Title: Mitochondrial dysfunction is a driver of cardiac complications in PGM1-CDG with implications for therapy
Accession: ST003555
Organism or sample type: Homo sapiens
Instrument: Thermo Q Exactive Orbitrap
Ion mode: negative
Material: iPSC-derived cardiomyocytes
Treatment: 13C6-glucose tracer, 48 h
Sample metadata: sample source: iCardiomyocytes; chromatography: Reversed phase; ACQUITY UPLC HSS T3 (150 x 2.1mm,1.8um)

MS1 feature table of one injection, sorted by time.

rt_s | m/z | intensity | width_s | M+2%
46 | 116.928 | 6.0e6 | 2 | -
46 | 115.921 | 2.4e6 | 2 | -
47 | 87.045 | 1.3e7 | 2 | -
47 | 73.030 | 3.9e6 | 5 | -
47 | 157.016 | 1.6e6 | 5 | -
47 | 158.008 | 1.1e6 | 5 | -
47 | 98.025 | 1.0e6 | 6 | -
47 | 100.934 | 7.7e6 | 2 | -
47 | 233.867 | 6.3e6 | 4 | -
47 | 117.929 | 5.8e6 | 5 | -
47 | 132.924 | 4.2e6 | 3 | -
47 | 232.869 | 4.0e6 | 3 | -
47 | 409.829 | 2.2e6 | 2 | -
47 | 101.061 | 2.1e6 | 8 | -
47 | 113.926 | 2.0e6 | 3 | -
47 | 216.854 | 1.8e6 | 3 | -
47 | 307.904 | 1.7e6 | 2 | -
47 | 131.944 | 1.6e6 | 2 | -
47 | 118.927 | 1.5e6 | 6 | -
47 | 200.859 | 1.2e6 | 2 | -
47 | 230.869 | 9.6e5 | 2 | -
48 | 293.888 | 6.1e5 | 3 | -
49 | 141.017 | 1.1e7 | 6 | -
49 | 119.035 | 2.3e6 | 6 | -
49 | 174.934 | 1.2e6 | 11 | -
49 | 156.945 | 4.9e5 | 9 | -
52 | 87.045 | 7.2e6 | 34 | -
52 | 115.921 | 7.1e6 | 3 | -
53 | 155.002 | 1.3e6 | 9 | -
53 | 72.009 | 6.9e5 | 29 | -
53 | 141.017 | 6.4e6 | 3 | -
55 | 377.985 | 1.9e6 | 4 | -
55 | 376.987 | 1.6e6 | 4 | -
55 | 235.978 | 1.3e6 | 4 | -
55 | 236.992 | 6.5e5 | 4 | -
55 | 378.982 | 5.5e5 | 4 | -
56 | 187.010 | 3.4e6 | 4 | 13
56 | 202.026 | 3.3e6 | 4 | 7
56 | 335.974 | 1.3e6 | 4 | -
56 | 343.036 | 8.6e5 | 4 | 26
56 | 363.969 | 5.4e5 | 4 | -
56 | 127.001 | 2.3e6 | 2 | -
56 | 683.267 | 8.9e5 | 4 | -
57 | 317.976 | 9.3e6 | 3 | -
57 | 316.978 | 4.1e6 | 2 | 18
57 | 269.013 | 1.1e6 | 2 | -
57 | 385.964 | 8.2e5 | 2 | -
57 | 351.015 | 6.8e5 | 2 | -
58 | 283.028 | 7.0e6 | 25 | 3
58 | 481.983 | 6.3e6 | 3 | -
58 | 399.980 | 4.8e6 | 3 | -
58 | 398.982 | 1.9e6 | 3 | -
58 | 480.986 | 1.8e6 | 3 | -
58 | 467.968 | 9.9e5 | 2 | -
58 | 400.977 | 6.9e5 | 2 | -
58 | 127.001 | 9.3e6 | 26 | -
58 | 497.957 | 1.7e6 | 6 | -
58 | 141.014 | 1.2e6 | 2 | -
58 | 563.987 | 1.2e6 | 3 | -
58 | 415.953 | 9.2e5 | 5 | -
58 | 579.961 | 6.3e5 | 5 | -
58 | 562.989 | 6.0e5 | 3 | -
58 | 645.989 | 5.4e5 | 3 | -
59 | 209.004 | 2.2e6 | 30 | -
59 | 169.048 | 7.3e5 | 29 | -
59 | 291.007 | 4.1e6 | 29 | -
59 | 373.010 | 3.0e6 | 29 | -
59 | 155.033 | 5.1e5 | 21 | -
60 | 127.997 | 1.3e6 | 28 | -
60 | 537.017 | 1.3e6 | 11 | -
60 | 306.981 | 9.7e5 | 29 | -
60 | 455.014 | 1.9e6 | 11 | -
60 | 470.988 | 1.2e6 | 27 | -
60 | 716.996 | 7.1e5 | 10 | -
61 | 715.038 | 5.9e6 | 9 | -
61 | 961.042 | 1.1e6 | 8 | -
61 | 619.020 | 7.7e5 | 11 | -
61 | 701.023 | 7.0e5 | 10 | -
62 | 879.041 | 1.6e6 | 9 | -
62 | 553.038 | 5.2e5 | 10 | -
62 | 611.042 | 7.2e5 | 21 | -
62 | 478.984 | 7.1e5 | 23 | -
62 | 634.994 | 6.9e5 | 12 | -
62 | 693.044 | 4.9e5 | 12 | -
62 | 560.988 | 4.7e5 | 16 | -
63 | 813.013 | 5.2e6 | 9 | 9
63 | 447.035 | 4.8e6 | 9 | 16
63 | 365.031 | 4.8e6 | 22 | 13
63 | 797.040 | 3.4e6 | 9 | 8
63 | 463.009 | 3.1e6 | 7 | 23
63 | 895.015 | 2.9e6 | 9 | 10
63 | 381.005 | 2.1e6 | 6 | 18
63 | 977.016 | 1.5e6 | 8 | 15
63 | 529.038 | 1.4e6 | 11 | 11
63 | 299.002 | 1.0e6 | 6 | -
63 | 545.012 | 9.8e5 | 20 | 20
63 | 992.989 | 9.5e5 | 8 | -
63 | 552.991 | 9.5e5 | 11 | -
63 | 285.026 | 9.1e5 | 11 | -
63 | 926.962 | 7.5e5 | 8 | -
63 | 829.990 | 6.6e5 | 7 | -
63 | 627.016 | 6.5e5 | 21 | 23
63 | 936.015 | 5.9e5 | 6 | -
63 | 854.014 | 5.4e5 | 7 | -
63 | 551.033 | 1.5e7 | 10 | -
63 | 649.010 | 1.0e7 | 9 | 6
63 | 633.036 | 8.8e6 | 9 | 4
63 | 731.012 | 7.2e6 | 9 | 7
63 | 306.026 | 5.8e6 | 12 | -
63 | 910.988 | 2.1e6 | 8 | 16
63 | 388.984 | 1.3e6 | 29 | -
63 | 716.041 | 1.3e6 | 9 | -
63 | 680.957 | 1.1e6 | 8 | -
63 | 158.989 | 9.9e5 | 31 | -
63 | 598.955 | 9.0e5 | 8 | 27
63 | 762.959 | 8.2e5 | 8 | -
63 | 225.024 | 6.7e5 | 25 | -
63 | 821.000 | 6.3e5 | 7 | -
63 | 805.026 | 6.3e5 | 7 | -
63 | 284.029 | 6.3e5 | 24 | -
63 | 903.001 | 5.3e5 | 7 | -
63 | 709.018 | 5.0e5 | 20 | -
63 | 846.027 | 5.0e5 | 8 | -
63 | 772.013 | 4.9e5 | 7 | -
64 | 500.977 | 4.9e6 | 9 | 14
64 | 238.994 | 4.7e6 | 29 | -
64 | 418.974 | 4.2e6 | 10 | 14
64 | 336.970 | 2.1e6 | 24 | 17
64 | 567.007 | 1.4e7 | 9 | 6
64 | 156.991 | 1.3e7 | 11 | -
64 | 582.981 | 5.3e6 | 9 | 14
64 | 664.983 | 4.6e6 | 9 | 15
64 | 746.985 | 3.2e6 | 8 | 16
64 | 828.987 | 2.8e6 | 9 | -
64 | 844.961 | 7.4e5 | 8 | 26
65 | 307.027 | 9.8e5 | 12 | -
65 | 516.952 | 6.6e5 | 8 | -
65 | 665.123 | 6.4e5 | 9 | -
65 | 517.091 | 5.2e5 | 11 | -
65 | 305.015 | 4.7e5 | 9 | -
66 | 143.021 | 2.0e6 | 31 | -
66 | 501.117 | 1.0e6 | 10 | -
66 | 145.098 | 1.0e6 | 16 | -
66 | 583.121 | 8.4e5 | 10 | -
66 | 227.101 | 8.1e5 | 12 | -
66 | 213.086 | 5.2e5 | 16 | -
66 | 173.104 | 6.7e6 | 12 | -
66 | 255.107 | 3.8e6 | 12 | -
66 | 337.110 | 1.6e6 | 11 | -
66 | 131.083 | 1.6e6 | 29 | -
66 | 599.094 | 6.1e5 | 9 | -
66 | 681.097 | 5.5e5 | 10 | -
67 | 419.113 | 1.4e6 | 11 | -
68 | 212.075 | 1.5e7 | 5 | -
69 | 236.065 | 1.0e6 | 8 | -
70 | 217.003 | 2.6e6 | 22 | -
70 | 299.006 | 1.1e6 | 21 | -
70 | 141.015 | 3.0e6 | 4 | -
70 | 141.014 | 1.4e6 | 3 | -
70 | 142.975 | 5.5e5 | 31 | -
72 | 156.991 | 1.2e7 | 5 | -
75 | 480.986 | 8.5e5 | 21 | -
77 | 142.020 | 8.6e6 | 9 | -
84 | 318.974 | 5.0e5 | 20 | -
85 | 399.980 | 2.0e6 | 20 | -
85 | 141.020 | 1.1e6 | 8 | -
85 | 173.104 | 3.8e6 | 5 | -
85 | 317.976 | 3.2e6 | 21 | -
85 | 316.978 | 1.2e6 | 20 | -
85 | 398.982 | 8.7e5 | 21 | -
86 | 232.975 | 8.7e5 | 20 | -
87 | 131.046 | 7.8e6 | 2 | -
87 | 220.119 | 5.5e5 | 3 | -
87 | 459.059 | 4.7e5 | 3 | -
87 | 145.062 | 7.7e6 | 2 | -
87 | 158.035 | 2.3e6 | 2 | -
87 | 320.033 | 1.3e6 | 3 | -
87 | 377.055 | 9.6e5 | 3 | -
87 | 321.080 | 8.0e5 | 3 | -
87 | 402.037 | 6.1e5 | 3 | -
87 | 170.044 | 5.1e5 | 7 | -
87 | 322.040 | 4.7e5 | 3 | -
88 | 156.028 | 7.5e6 | 3 | -
88 | 74.025 | 2.9e6 | 2 | -
88 | 295.052 | 2.0e6 | 3 | -
88 | 225.062 | 1.8e6 | 3 | -
88 | 238.031 | 1.5e6 | 3 | -
88 | 309.068 | 8.4e5 | 5 | -
88 | 161.046 | 8.1e5 | 4 | -
88 | 229.023 | 6.1e5 | 3 | -
88 | 240.038 | 5.5e5 | 3 | -
89 | 213.049 | 9.0e6 | 4 | -
89 | 254.088 | 6.7e6 | 3 | 7
89 | 113.036 | 5.0e6 | 2 | -
89 | 228.060 | 3.7e6 | 3 | -
89 | 256.095 | 2.5e6 | 2 | -
89 | 260.108 | 2.4e6 | 2 | -
89 | 186.038 | 1.8e6 | 3 | -
89 | 171.039 | 1.6e6 | 3 | -
89 | 243.042 | 1.3e6 | 3 | -
89 | 189.049 | 1.2e6 | 3 | -
89 | 173.046 | 1.1e6 | 3 | -
89 | 310.063 | 1.0e6 | 3 | -
89 | 367.084 | 6.7e5 | 3 | -
89 | 214.049 | 6.4e5 | 2 | -
89 | 199.034 | 5.8e5 | 3 | -
89 | 187.042 | 5.6e5 | 4 | -
89 | 91.051 | 7.2e6 | 2 | -
89 | 311.109 | 6.9e6 | 3 | -
89 | 285.081 | 6.6e6 | 3 | -
89 | 74.025 | 5.4e6 | 2 | -
89 | 284.098 | 3.5e6 | 3 | -
89 | 258.070 | 3.2e6 | 3 | -
89 | 76.032 | 2.6e6 | 4 | -
89 | 287.108 | 1.7e6 | 3 | -
89 | 261.081 | 1.7e6 | 3 | -
89 | 230.067 | 1.3e6 | 3 | -
89 | 285.102 | 1.3e6 | 3 | -
89 | 201.049 | 1.0e6 | 3 | -
89 | 259.074 | 1.0e6 | 3 | -
89 | 262.115 | 9.3e5 | 7 | -
89 | 301.055 | 7.1e5 | 3 | -
89 | 204.059 | 7.0e5 | 3 | -
89 | 203.056 | 6.6e5 | 3 | -
89 | 260.077 | 6.3e5 | 3 | -
89 | 234.070 | 5.9e5 | 3 | -
89 | 260.998 | 5.8e5 | 4 | -
89 | 439.117 | 5.1e5 | 2 | -
90 | 130.051 | 1.2e7 | 2 | -
90 | 104.035 | 7.7e6 | 3 | -
90 | 107.045 | 5.7e6 | 3 | -
90 | 325.125 | 5.6e6 | 3 | -
90 | 114.020 | 4.2e6 | 3 | -
90 | 271.114 | 2.7e6 | 3 | -
90 | 105.039 | 2.5e6 | 3 | -
90 | 242.076 | 2.2e6 | 3 | -
90 | 319.126 | 2.1e6 | 5 | -
90 | 106.042 | 1.7e6 | 3 | -
90 | 453.133 | 1.1e6 | 2 | -
90 | 188.065 | 9.9e5 | 4 | -
90 | 391.159 | 9.1e5 | 3 | -
90 | 111.020 | 8.3e5 | 5 | -
90 | 381.100 | 7.8e5 | 3 | -
90 | 95.025 | 7.5e5 | 4 | -
90 | 244.082 | 7.3e5 | 4 | -
90 | 263.100 | 6.4e5 | 2 | -
90 | 218.075 | 5.5e5 | 4 | -
90 | 132.043 | 5.3e5 | 3 | -
90 | 426.122 | 5.0e5 | 3 | -
90 | 118.051 | 1.1e7 | 2 | -
90 | 299.097 | 1.0e7 | 3 | 3
90 | 146.065 | 8.1e6 | 3 | 12
90 | 127.051 | 6.7e6 | 3 | 3
90 | 227.065 | 6.0e6 | 5 | -
90 | 154.062 | 5.3e6 | 8 | -
90 | 272.086 | 4.0e6 | 4 | 14
90 | 217.059 | 1.9e6 | 4 | -
90 | 291.131 | 1.9e6 | 3 | -
90 | 277.115 | 1.7e6 | 3 | -
90 | 245.086 | 1.6e6 | 4 | -
90 | 275.096 | 1.4e6 | 3 | -
90 | 467.149 | 1.4e6 | 2 | -
90 | 315.071 | 1.2e6 | 3 | -
90 | 149.075 | 1.1e6 | 3 | -
90 | 405.175 | 1.1e6 | 3 | -
90 | 245.090 | 5.8e5 | 5 | -
90 | 402.164 | 5.1e5 | 3 | -
90 | 395.116 | 4.6e5 | 3 | -
91 | 313.112 | 8.2e6 | 3 | 5
91 | 290.118 | 4.8e6 | 5 | 21
91 | 128.035 | 4.1e6 | 5 | -
91 | 173.054 | 4.0e6 | 5 | -
91 | 293.129 | 2.7e6 | 5 | -
91 | 259.101 | 2.3e6 | 3 | -
91 | 298.102 | 2.2e6 | 3 | 46
91 | 88.041 | 1.9e6 | 8 | -
91 | 310.114 | 1.4e6 | 5 | -
91 | 284.086 | 1.2e6 | 4 | -
91 | 90.047 | 1.0e6 | 3 | -
91 | 329.086 | 9.3e5 | 3 | -
91 | 481.164 | 8.1e5 | 3 | -
91 | 205.090 | 6.8e5 | 3 | -
91 | 243.039 | 5.3e5 | 6 | -
92 | 316.134 | 1.0e7 | 3 | 4
92 | 277.134 | 8.9e6 | 4 | -
92 | 286.102 | 4.6e6 | 3 | -
92 | 212.054 | 2.5e6 | 3 | 82
92 | 298.114 | 2.5e6 | 5 | -
92 | 330.141 | 1.9e6 | 3 | -
92 | 271.091 | 1.5e6 | 3 | -
92 | 276.130 | 1.3e6 | 3 | -
92 | 232.091 | 1.2e6 | 3 | -
92 | 181.072 | 1.1e6 | 4 | -
92 | 274.124 | 9.7e5 | 4 | -
92 | 124.007 | 9.2e5 | 3 | -
92 | 244.090 | 8.8e5 | 3 | -
92 | 300.130 | 8.1e5 | 3 | -
92 | 315.131 | 7.1e5 | 3 | -
92 | 245.097 | 9.2e6 | 5 | 2
92 | 303.131 | 3.2e6 | 3 | -
92 | 200.054 | 2.7e6 | 3 | -
92 | 259.091 | 1.7e6 | 2 | -
92 | 167.066 | 1.5e6 | 4 | -
92 | 302.075 | 6.8e5 | 3 | -
92 | 294.096 | 6.2e5 | 3 | -
92 | 327.100 | 6.2e5 | 3 | -
92 | 187.092 | 5.1e5 | 4 | -
93 | 185.076 | 1.6e7 | 4 | -
93 | 92.035 | 2.4e6 | 4 | -
93 | 123.049 | 1.3e6 | 4 | -
93 | 184.073 | 1.2e6 | 4 | -
93 | 231.082 | 9.4e5 | 5 | -
93 | 149.055 | 8.8e5 | 4 | -
93 | 371.159 | 7.5e5 | 3 | -
93 | 244.094 | 7.0e5 | 4 | -
93 | 116.047 | 5.9e5 | 3 | -
93 | 164.039 | 9.9e5 | 3 | -
93 | 499.219 | 6.4e5 | 5 | -
93 | 472.208 | 5.3e5 | 3 | -
94 | 413.170 | 1.8e6 | 3 | -
94 | 353.148 | 7.7e5 | 4 | -
94 | 291.988 | 5.1e5 | 10 | -
94 | 261.092 | 4.8e5 | 8 | -
94 | 249.978 | 1.1e6 | 10 | -
94 | 116.062 | 6.9e5 | 2 | -
94 | 316.145 | 5.5e5 | 3 | -
95 | 130.062 | 1.6e6 | 3 | -
96 | 300.139 | 5.0e6 | 3 | 8
96 | 196.059 | 2.2e6 | 3 | 10
96 | 118.070 | 2.0e6 | 3 | -
96 | 117.066 | 1.7e6 | 3 | -
96 | 119.073 | 1.0e6 | 3 | -
96 | 291.016 | 9.2e5 | 3 | -
96 | 290.018 | 5.9e5 | 3 | -
96 | 268.091 | 5.1e5 | 3 | -
97 | 294.119 | 2.6e6 | 3 | 8
99 | 250.984 | 5.6e5 | 11 | -
100 | 116.929 | 1.6e7 | 5 | -
100 | 115.921 | 8.8e6 | 6 | -
100 | 224.070 | 1.1e6 | 8 | -
100 | 287.108 | 5.8e5 | 8 | -
100 | 391.159 | 5.7e5 | 6 | -
100 | 256.095 | 4.7e5 | 8 | -
101 | 221.060 | 5.1e6 | 7 | 8
101 | 325.125 | 3.0e6 | 7 | -
101 | 239.017 | 2.8e6 | 8 | 10
101 | 311.109 | 2.5e6 | 7 | -
101 | 214.049 | 2.0e6 | 7 | -
101 | 271.114 | 1.6e6 | 6 | -
101 | 254.088 | 1.4e6 | 7 | -
101 | 310.114 | 1.4e6 | 6 | -
101 | 284.098 | 1.1e6 | 7 | -
101 | 330.141 | 9.5e5 | 6 | -
101 | 291.131 | 8.0e5 | 5 | -
101 | 485.203 | 5.0e5 | 5 | -
101 | 331.145 | 1.3e7 | 6 | 2
101 | 317.129 | 1.1e7 | 6 | 1
101 | 277.134 | 3.5e6 | 6 | -
101 | 74.025 | 3.4e6 | 9 | -
101 | 316.134 | 3.4e6 | 6 | -
101 | 217.059 | 1.9e6 | 6 | 7
101 | 221.053 | 1.4e6 | 10 | -
101 | 277.115 | 1.1e6 | 6 | -
101 | 316.126 | 7.8e5 | 6 | -
101 | 124.007 | 7.1e5 | 6 | -
101 | 277.087 | 7.0e5 | 13 | -
101 | 405.175 | 6.9e5 | 5 | -
101 | 146.059 | 6.0e5 | 7 | -
101 | 133.053 | 5.0e5 | 8 | -
102 | 304.134 | 1.5e7 | 6 | -
102 | 91.051 | 1.4e7 | 8 | -
102 | 130.944 | 8.9e6 | 2 | -
102 | 303.131 | 1.1e6 | 6 | -
102 | 285.001 | 5.7e5 | 6 | -
103 | 116.072 | 8.6e6 | 2 | -
103 | 379.145 | 4.8e5 | 7 | -
103 | 114.934 | 8.8e5 | 12 | -
104 | 116.929 | 1.6e7 | 8 | -
104 | 158.939 | 2.0e6 | 28 | -
104 | 302.155 | 1.4e6 | 9 | -
104 | 117.919 | 9.6e5 | 6 | -
104 | 100.934 | 6.5e6 | 6 | -
104 | 132.924 | 4.1e6 | 7 | -
104 | 116.921 | 3.6e6 | 7 | 15
104 | 131.944 | 1.6e6 | 6 | -
104 | 128.950 | 8.0e5 | 5 | -
104 | 101.934 | 7.1e5 | 6 | -
105 | 99.926 | 2.1e6 | 8 | -
105 | 243.062 | 5.4e5 | 6 | -
105 | 99.009 | 5.2e5 | 95 | -
105 | 174.114 | 4.6e5 | 15 | -
106 | 119.035 | 4.3e6 | 58 | -
107 | 130.944 | 9.1e6 | 3 | -
107 | 158.119 | 2.8e6 | 15 | -
107 | 334.127 | 8.7e5 | 6 | -
107 | 151.026 | 8.7e5 | 5 | -
107 | 134.047 | 5.1e5 | 19 | -
108 | 160.936 | 7.7e5 | 11 | -
108 | 198.075 | 7.7e5 | 14 | -
108 | 142.020 | 5.3e5 | 8 | -
